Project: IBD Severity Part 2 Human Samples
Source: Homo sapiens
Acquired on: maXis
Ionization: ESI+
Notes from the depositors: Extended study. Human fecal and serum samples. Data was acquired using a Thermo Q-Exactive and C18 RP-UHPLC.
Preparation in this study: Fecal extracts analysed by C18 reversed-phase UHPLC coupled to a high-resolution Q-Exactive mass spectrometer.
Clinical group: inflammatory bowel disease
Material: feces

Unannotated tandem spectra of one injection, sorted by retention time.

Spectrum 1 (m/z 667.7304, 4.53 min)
133.082 100
177.107 79
89.057 57
155.094 31
124.077 29
221.130 25
188.097 23
166.085 23
199.119 19
102.064 18
146.089 17
210.109 17
144.072 13
87.041 11

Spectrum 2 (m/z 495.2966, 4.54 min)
133.082 100
89.057 76
177.108 44
124.076 33
102.065 33
144.072 31
166.084 25
80.051 20
73.026 14
146.089 13
188.095 11
221.132 11
87.041 11
414.323 10

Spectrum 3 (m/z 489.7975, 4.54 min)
133.081 100
89.057 65
124.078 41
177.107 39
102.065 34
73.026 22
80.052 21
155.095 19
146.089 17
87.041 15
166.084 10
137.058 9
144.071 9
131.061 8

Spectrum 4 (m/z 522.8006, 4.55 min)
133.084 100
521.276 98
89.059 73
144.075 71
177.109 60
166.088 49
188.100 31
102.066 25
210.113 22
124.079 22
221.136 20
232.126 17
80.053 14
73.027 14

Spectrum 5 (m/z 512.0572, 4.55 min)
133.084 100
89.058 69
102.066 42
177.110 40
124.079 33
146.092 20
80.054 17
166.088 16
144.074 16
73.027 14
155.098 11
221.135 10
87.043 9
210.113 6

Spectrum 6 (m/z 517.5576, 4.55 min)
133.084 100
89.058 62
177.110 49
144.074 40
102.066 35
124.079 32
166.088 30
188.101 20
146.091 20
221.135 11
155.097 11
168.104 9
80.054 9
73.028 9

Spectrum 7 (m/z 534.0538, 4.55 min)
532.533 100
532.283 95
133.084 48
144.075 32
89.058 31
177.109 30
166.088 27
188.101 19
531.029 11
232.125 11
124.079 11
210.114 9
221.134 9
531.283 8

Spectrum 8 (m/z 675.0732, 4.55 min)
133.084 100
89.058 75
177.109 69
166.087 59
144.077 47
188.101 28
221.134 25
124.080 23
155.097 19
210.113 17
102.066 15
232.126 14
146.091 11
265.159 11

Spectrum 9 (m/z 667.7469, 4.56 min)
133.084 100
177.109 99
89.058 61
124.079 55
102.066 33
221.134 30
155.098 25
199.124 20
146.091 18
80.054 16
87.043 15
188.102 14
232.125 11
166.089 10

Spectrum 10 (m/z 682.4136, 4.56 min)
133.084 100
177.110 65
89.059 47
155.097 26
124.079 25
221.136 23
146.092 21
199.123 19
102.066 16
166.087 15
188.101 15
87.042 11
243.148 11
144.075 10

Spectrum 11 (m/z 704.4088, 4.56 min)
133.084 100
177.109 65
89.058 63
144.075 49
166.087 48
188.101 33
210.115 30
221.136 26
232.126 26
702.046 25
124.079 21
702.382 21
702.716 17
146.091 17

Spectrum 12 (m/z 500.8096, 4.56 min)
133.084 100
102.066 51
89.058 46
124.078 37
177.109 34
146.092 22
155.096 18
80.053 13
87.043 13
73.028 11
144.076 8
166.088 8
143.067 8
111.072 6

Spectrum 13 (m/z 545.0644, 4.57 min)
543.546 100
543.295 96
133.085 85
89.059 56
144.077 51
177.112 47
166.090 44
188.103 33
210.117 25
124.080 24
221.139 17
146.093 16
232.130 16
102.067 14

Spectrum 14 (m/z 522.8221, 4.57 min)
133.086 100
89.060 57
124.081 46
177.112 43
102.068 34
146.094 19
80.054 17
155.099 15
73.029 15
144.077 12
87.044 11
168.108 11
188.104 9
221.138 8

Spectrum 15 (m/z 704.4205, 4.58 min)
133.085 100
177.112 46
166.089 44
89.060 42
144.077 41
210.117 34
644.011 24
221.140 23
188.101 21
232.130 18
254.141 18
155.099 17
199.125 15
265.163 15

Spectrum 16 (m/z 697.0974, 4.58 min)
133.086 100
177.112 58
89.060 44
221.138 31
124.081 28
155.098 27
146.094 22
102.067 21
144.078 17
87.045 14
190.120 13
168.106 10
199.124 10
131.069 9

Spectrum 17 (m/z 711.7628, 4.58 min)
133.086 100
177.112 60
89.060 42
221.139 32
155.098 22
124.081 17
146.093 17
102.068 16
199.125 15
166.091 12
168.106 12
144.077 11
265.164 11
134.090 9

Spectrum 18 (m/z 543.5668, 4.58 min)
133.086 100
89.060 53
177.113 45
102.068 37
124.081 30
144.077 21
166.090 18
146.094 18
155.098 13
221.139 12
80.054 10
188.104 9
87.044 8
73.029 8

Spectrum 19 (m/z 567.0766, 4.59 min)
565.561 100
565.309 87
133.086 80
89.060 70
177.112 58
144.077 54
166.090 53
188.104 36
124.081 25
210.116 24
221.138 20
232.129 17
102.067 16
254.142 13

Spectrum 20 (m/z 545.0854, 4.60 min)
133.086 100
89.060 54
177.112 44
124.081 33
102.068 31
80.055 17
146.094 16
155.099 15
144.077 12
166.090 11
73.029 11
221.139 11
188.104 10
87.044 8

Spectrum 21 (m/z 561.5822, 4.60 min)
133.086 100
177.112 57
89.060 54
144.077 51
166.090 37
124.080 32
188.103 26
102.067 22
146.094 20
210.117 19
221.138 18
232.130 15
80.054 12
155.100 11

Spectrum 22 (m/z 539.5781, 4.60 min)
133.086 100
89.059 66
177.112 59
124.081 39
144.076 36
102.068 34
166.090 28
146.094 18
188.103 16
221.138 14
80.054 14
210.116 13
155.100 11
168.109 11

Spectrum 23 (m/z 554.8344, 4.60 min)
133.086 100
89.060 57
177.112 53
124.080 39
102.067 35
146.094 20
80.055 17
166.090 17
221.138 17
155.099 16
144.077 12
73.028 10
87.044 9
188.103 9

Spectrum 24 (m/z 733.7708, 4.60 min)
133.086 100
177.112 98
89.060 72
144.078 71
188.104 66
155.100 56
210.116 49
232.131 47
166.091 45
221.142 42
254.144 36
276.151 31
146.094 29
124.081 29

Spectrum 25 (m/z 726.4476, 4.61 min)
133.086 100
177.112 71
89.059 39
124.081 36
221.138 35
146.094 29
155.098 24
102.068 17
117.092 15
265.166 14
87.045 12
188.102 11
131.070 10
168.107 10

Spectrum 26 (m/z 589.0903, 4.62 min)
133.086 100
587.574 77
587.323 73
177.112 67
89.060 61
144.077 57
166.090 57
188.103 48
210.116 30
221.139 28
232.129 26
254.142 26
124.080 23
102.068 20

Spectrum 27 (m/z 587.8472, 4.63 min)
133.086 100
177.112 65
89.060 56
124.081 30
166.090 29
144.077 27
102.068 23
146.094 21
221.137 20
188.104 19
155.099 16
210.116 15
232.130 13
254.143 10

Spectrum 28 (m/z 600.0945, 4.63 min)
133.086 100
598.579 67
598.328 60
166.090 59
89.060 57
177.112 53
144.077 52
188.103 44
210.115 30
232.129 26
102.068 19
221.138 19
124.081 18
254.142 17

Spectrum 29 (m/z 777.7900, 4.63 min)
133.086 100
177.112 76
188.103 70
89.060 55
166.091 39
210.118 36
144.076 35
232.129 35
221.138 32
146.094 26
102.068 21
265.166 20
254.142 20
199.127 18

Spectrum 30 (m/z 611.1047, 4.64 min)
133.079 100
177.104 71
166.082 60
89.055 58
144.070 54
609.556 49
609.305 46
188.094 39
124.074 29
232.118 27
210.107 24
221.126 22
102.063 18
146.087 18

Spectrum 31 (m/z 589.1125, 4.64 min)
133.079 100
177.103 56
89.055 56
124.074 33
102.062 31
146.086 21
155.092 19
221.128 16
144.070 14
80.051 13
166.082 11
188.095 10
87.040 10
199.115 9

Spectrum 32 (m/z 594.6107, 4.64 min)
133.079 100
177.103 59
89.055 56
124.074 34
102.063 30
144.070 30
166.082 28
146.086 25
210.106 18
221.127 16
155.092 16
188.094 16
80.050 9
87.040 9

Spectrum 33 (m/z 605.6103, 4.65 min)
133.079 100
177.103 61
89.055 55
166.082 44
144.070 37
124.075 37
188.094 31
102.062 24
221.127 21
146.086 20
210.107 17
155.091 15
232.117 12
168.098 11

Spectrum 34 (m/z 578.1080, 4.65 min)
133.079 100
177.103 71
89.056 68
124.075 46
102.063 37
155.091 26
80.050 19
146.087 18
221.127 17
87.040 14
166.082 13
188.093 13
144.070 12
199.115 12

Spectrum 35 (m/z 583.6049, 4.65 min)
133.079 100
89.055 71
177.103 57
166.081 51
124.074 41
102.063 37
144.069 36
188.094 21
146.087 20
221.128 17
155.091 14
210.106 10
168.099 9
393.190 8

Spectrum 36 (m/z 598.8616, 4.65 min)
133.079 100
89.055 56
177.103 45
124.074 35
102.063 33
146.087 19
155.091 17
80.050 15
87.040 13
221.128 13
166.082 10
144.070 10
73.025 9
188.094 7

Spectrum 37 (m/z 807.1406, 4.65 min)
133.079 100
177.104 47
89.055 38
166.083 38
210.106 34
144.070 28
188.093 23
155.092 22
221.130 19
199.115 18
232.120 17
175.087 16
124.074 16
117.086 15

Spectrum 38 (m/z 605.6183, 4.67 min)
133.082 100
177.106 49
89.057 43
124.077 30
144.073 24
166.085 22
102.064 19
146.089 17
210.110 16
188.098 16
221.131 15
155.093 14
87.041 12
232.122 11

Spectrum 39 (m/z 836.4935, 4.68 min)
133.082 100
177.107 77
144.071 46
89.057 37
221.134 34
188.098 33
232.121 30
146.090 18
254.132 17
210.110 17
87.041 16
166.082 16
265.156 15
155.095 14

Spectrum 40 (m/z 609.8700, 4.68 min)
133.082 100
177.107 56
89.057 45
124.077 39
102.064 32
155.094 25
146.089 23
80.052 16
221.132 13
199.118 12
144.072 11
87.041 10
134.086 9
166.084 8

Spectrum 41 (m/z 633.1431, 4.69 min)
133.090 100
89.063 63
177.119 62
124.085 43
102.071 35
155.105 26
146.099 21
221.146 19
80.058 16
87.047 14
199.132 12
168.113 12
166.096 12
188.110 10

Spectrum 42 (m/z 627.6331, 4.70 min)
133.091 100
89.063 60
124.085 46
177.118 41
144.081 40
166.096 37
155.104 26
188.109 26
102.071 23
199.133 20
146.099 20
221.145 19
624.062 15
175.097 14

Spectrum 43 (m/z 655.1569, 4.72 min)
133.089 100
177.117 60
89.062 48
124.084 36
155.103 30
146.098 23
102.070 22
221.145 19
168.112 12
199.130 11
80.057 11
166.094 10
134.093 9
144.081 9

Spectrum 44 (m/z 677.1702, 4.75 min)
133.089 100
177.116 66
89.062 64
124.084 45
155.102 35
146.097 33
102.070 32
221.145 30
168.111 20
166.093 20
80.056 14
199.130 14
144.081 13
131.074 10

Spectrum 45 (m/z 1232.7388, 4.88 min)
1231.038 100
1230.698 90
1230.359 70
133.085 46
221.135 40
232.127 38
265.160 33
177.111 26
201.110 25
243.147 23
309.184 23
661.394 21
486.287 20
1229.039 19

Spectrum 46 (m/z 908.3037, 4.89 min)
133.084 100
177.109 86
89.058 50
221.134 46
199.123 36
265.160 33
146.092 22
117.089 20
124.079 19
243.148 18
232.126 18
175.095 17
309.186 16
87.043 16

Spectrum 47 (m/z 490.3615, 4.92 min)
430.319 100
273.213 64
412.308 37
431.323 34
161.128 31
383.285 30
255.203 24
413.314 17
274.216 17
472.326 13
89.057 11
384.284 10
121.061 10
73.027 8

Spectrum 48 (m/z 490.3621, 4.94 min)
430.327 100
273.218 55
412.318 37
431.330 30
383.292 24
255.209 22
161.131 20
89.058 17
121.062 13
177.109 13
73.027 11
133.086 10
413.320 9
274.221 9

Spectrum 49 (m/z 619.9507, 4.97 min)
89.060 100
133.086 76
540.007 41
124.081 33
102.068 32
177.113 31
73.029 30
87.044 22
80.055 19
144.077 17
558.018 17
166.090 16
477.990 16
146.094 14

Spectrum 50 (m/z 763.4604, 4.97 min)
133.086 100
89.059 56
177.113 41
124.081 40
102.067 28
146.093 27
166.089 27
144.077 22
87.045 19
80.055 19
188.104 18
221.137 16
210.115 14
232.129 14

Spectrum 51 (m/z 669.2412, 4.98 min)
133.086 100
177.112 60
89.060 58
124.081 39
102.068 32
166.090 29
146.094 25
188.104 21
221.139 21
155.098 19
144.077 17
117.091 15
168.107 15
87.045 12

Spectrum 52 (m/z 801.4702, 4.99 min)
303.170 100
511.292 75
133.086 45
512.294 35
499.291 23
89.059 22
291.170 19
387.216 19
676.374 18
374.206 15
177.113 15
304.174 14
124.081 14
148.113 14

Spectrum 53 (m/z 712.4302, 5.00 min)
133.086 100
177.111 73
89.060 44
124.081 42
102.068 29
221.139 28
166.090 27
168.107 24
146.094 24
188.102 22
155.098 20
199.126 17
232.129 14
87.045 13

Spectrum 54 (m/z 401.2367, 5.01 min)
180.101 100
166.086 65
387.213 51
276.147 45
254.153 30
303.168 27
374.209 26
148.113 25
167.092 13
124.077 10
329.185 8
388.220 8
121.086 7
304.171 7

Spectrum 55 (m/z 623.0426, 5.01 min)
133.086 100
89.060 56
177.112 49
124.081 40
102.068 34
144.077 23
166.090 21
146.094 21
221.139 15
87.044 15
155.099 15
188.102 15
80.055 12
168.107 12

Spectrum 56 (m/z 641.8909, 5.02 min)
133.085 100
89.060 62
177.112 57
124.081 45
102.067 36
166.090 31
221.137 26
144.077 24
146.093 23
188.103 22
155.099 21
168.107 15
80.054 13
210.116 12

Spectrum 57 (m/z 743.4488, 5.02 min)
133.085 100
177.113 54
89.060 52
124.080 31
221.138 30
102.067 29
146.094 21
168.108 20
155.099 19
188.103 18
87.043 16
144.077 14
175.097 14
210.116 14

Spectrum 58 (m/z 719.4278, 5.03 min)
133.086 100
177.112 57
89.060 46
146.094 37
166.091 31
124.080 30
144.077 25
221.137 23
155.098 19
102.068 17
188.102 16
210.116 14
199.126 12
87.044 11

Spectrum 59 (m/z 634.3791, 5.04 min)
133.086 100
89.059 80
177.112 63
102.067 52
124.080 39
144.077 29
166.090 28
146.095 21
155.099 19
168.107 18
188.104 18
80.055 16
210.116 13
232.128 13

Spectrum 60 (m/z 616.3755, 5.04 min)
133.086 100
89.060 54
177.112 44
124.080 41
146.093 34
102.067 28
144.077 27
166.090 19
221.138 16
168.107 14
80.055 14
188.102 13
254.142 12
87.044 11

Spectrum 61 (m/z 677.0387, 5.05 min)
133.086 100
177.112 62
89.060 56
124.081 41
102.068 32
166.091 23
146.094 23
144.076 20
155.099 19
188.103 17
87.045 16
221.137 15
210.116 14
168.106 14

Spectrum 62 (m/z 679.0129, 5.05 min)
133.086 100
177.111 73
89.060 55
124.080 33
146.095 31
102.067 28
144.078 24
221.137 23
155.099 22
166.091 20
188.103 19
210.117 17
168.109 16
190.121 14

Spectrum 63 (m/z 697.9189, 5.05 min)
133.086 100
177.112 58
89.059 51
124.081 40
146.094 30
102.067 28
166.090 21
188.103 19
221.136 17
168.106 17
155.099 15
210.117 14
199.125 13
175.093 13

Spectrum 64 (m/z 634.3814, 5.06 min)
133.086 100
177.113 57
124.080 52
89.060 50
102.068 46
166.090 26
146.094 22
144.077 21
221.138 17
210.116 16
232.130 16
188.103 16
155.099 13
168.107 13

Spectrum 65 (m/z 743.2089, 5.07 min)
133.086 100
177.111 48
221.136 38
89.060 35
124.079 33
166.090 32
146.095 29
188.105 28
102.067 22
87.043 16
199.124 14
265.164 14
190.121 13
131.069 13

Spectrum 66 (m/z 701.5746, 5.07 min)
133.085 100
89.060 77
177.112 74
146.094 42
188.103 34
221.136 33
102.067 33
155.099 30
168.106 30
210.114 26
124.082 26
644.009 21
144.077 18
166.089 18

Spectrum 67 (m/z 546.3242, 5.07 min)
133.086 100
124.081 75
177.113 75
89.060 69
102.068 64
166.091 57
144.077 44
155.098 39
188.103 26
80.053 24
146.094 20
175.093 17
232.130 17
507.284 16

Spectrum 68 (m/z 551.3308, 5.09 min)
511.204 100
133.087 93
493.193 91
452.364 69
177.113 48
89.059 41
144.077 29
124.081 25
494.196 25
166.090 24
102.067 24
512.206 22
188.103 21
413.237 20

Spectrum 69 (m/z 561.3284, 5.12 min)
133.086 100
177.113 76
89.060 61
124.080 54
144.077 46
146.092 39
102.067 31
221.137 28
188.100 28
168.105 26
166.090 24
80.054 20
232.127 18
473.186 16

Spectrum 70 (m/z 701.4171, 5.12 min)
133.085 100
124.081 58
89.059 56
177.112 54
146.093 33
644.012 33
221.136 30
166.092 26
210.116 24
144.076 22
102.069 18
87.043 17
188.101 14
265.167 14

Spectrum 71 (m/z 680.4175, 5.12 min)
133.086 100
177.113 62
102.067 35
89.061 30
144.076 28
124.081 26
155.098 20
146.094 19
210.116 18
199.124 17
87.045 17
221.138 17
188.102 17
254.142 16

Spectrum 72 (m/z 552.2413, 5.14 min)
133.086 100
177.112 56
124.079 46
102.067 41
89.059 37
493.193 36
80.054 34
511.205 25
144.076 23
155.099 19
166.088 19
210.114 18
413.231 17
188.103 16

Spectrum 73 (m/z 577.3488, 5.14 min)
133.086 100
89.059 77
177.112 44
144.076 43
102.067 27
124.080 26
166.089 21
73.028 21
188.109 21
146.095 18
80.054 13
277.093 13
221.114 12
196.087 12

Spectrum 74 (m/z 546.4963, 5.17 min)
527.201 100
133.086 42
177.113 33
89.060 30
509.190 25
124.082 20
80.055 19
102.070 16
232.134 14
146.093 14
144.076 13
155.101 10
447.229 9
528.205 9

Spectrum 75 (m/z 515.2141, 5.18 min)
395.257 100
142.938 75
396.252 25
417.238 18
89.058 11
435.252 10
87.045 9
207.054 6
277.097 6
166.088 6
162.112 6
210.115 6
309.047 5
145.015 5

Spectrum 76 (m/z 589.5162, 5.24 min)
133.086 100
177.113 54
89.059 41
102.068 29
146.094 27
144.077 27
188.105 26
529.209 25
221.139 22
73.028 20
166.089 17
491.177 15
155.099 13
80.053 13

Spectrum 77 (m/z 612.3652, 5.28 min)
133.086 100
177.111 62
124.079 43
146.094 36
144.075 35
89.060 35
102.068 25
188.103 23
80.054 21
155.101 20
221.136 19
210.119 15
87.048 13
190.119 11

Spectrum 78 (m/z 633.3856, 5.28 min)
133.085 100
177.112 50
89.059 45
124.081 42
155.099 37
144.075 33
166.089 31
146.094 29
102.070 27
188.101 19
73.029 18
210.119 17
254.144 15
232.130 11

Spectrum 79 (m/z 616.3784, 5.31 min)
133.086 100
89.060 38
166.091 27
144.076 24
221.139 23
102.069 23
232.131 20
124.081 19
188.102 18
177.111 18
168.105 17
80.053 13
87.043 11
210.117 9

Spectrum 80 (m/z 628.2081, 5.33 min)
133.086 100
177.113 48
89.060 46
124.081 36
146.093 36
210.116 23
221.136 20
188.106 18
102.067 17
345.145 15
137.064 14
178.112 14
625.044 10
232.137 10

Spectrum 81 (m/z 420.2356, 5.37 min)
295.143 100
166.086 53
296.148 31
130.066 27
280.122 13
180.104 12
131.068 9
106.063 6
249.138 6
236.131 5
235.126 5
137.059 5
124.081 5
291.170 5

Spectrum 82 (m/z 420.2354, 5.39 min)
295.144 100
166.087 42
296.147 27
130.065 24
280.123 12
180.101 11
277.132 5
278.139 5
222.113 5
148.076 4
223.116 4
167.089 3
297.152 3
131.069 3

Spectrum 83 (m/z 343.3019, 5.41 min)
240.233 100
241.238 21
183.174 10
71.086 8
123.118 8
85.099 7
95.089 6
81.069 5
234.934 4
165.163 3
97.102 3

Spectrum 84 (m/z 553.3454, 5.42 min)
511.204 100
413.237 98
493.194 95
395.227 85
431.245 46
512.206 34
494.195 32
414.237 27
396.232 25
529.216 23
133.084 20
89.061 16
516.319 15
432.253 12

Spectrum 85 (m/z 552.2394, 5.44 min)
413.237 100
493.194 72
395.226 68
511.204 60
431.247 34
494.197 27
512.205 20
414.238 20
529.211 19
396.231 17
432.251 14
449.254 11
89.059 11
133.086 8

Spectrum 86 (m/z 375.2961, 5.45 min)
355.264 100
239.182 81
145.102 71
254.203 50
159.117 45
213.162 41
356.266 38
147.116 37
105.069 36
199.149 36
185.133 35
133.101 32
107.086 31
131.085 30

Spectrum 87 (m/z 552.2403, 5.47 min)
413.237 100
511.203 79
493.194 72
395.228 56
529.214 55
431.247 32
494.195 25
414.238 22
512.207 22
396.233 20
547.223 17
530.216 12
495.205 10
432.251 8

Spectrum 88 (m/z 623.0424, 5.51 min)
540.007 100
477.992 34
558.020 30
475.994 25
393.970 18
455.987 15
541.008 12
331.951 11
415.972 11
351.959 10
413.978 10
89.059 8
457.986 7
133.086 6

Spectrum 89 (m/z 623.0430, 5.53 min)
540.006 100
477.992 32
558.018 31
455.989 18
475.994 15
393.971 15
413.976 9
541.015 8
415.976 8
331.954 7
133.084 6
457.985 6
351.962 6
478.991 5

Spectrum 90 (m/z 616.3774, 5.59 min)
133.086 100
146.090 54
80.054 52
188.099 46
89.059 44
155.097 43
124.082 42
166.091 42
102.067 30
168.107 26
177.111 24
232.130 22
210.119 22
239.126 19

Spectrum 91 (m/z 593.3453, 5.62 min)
180.102 100
303.170 59
343.167 21
468.251 14
304.175 13
133.085 13
344.171 12
181.107 11
89.059 10
124.076 8
177.115 7
102.067 6
555.280 4
134.087 4
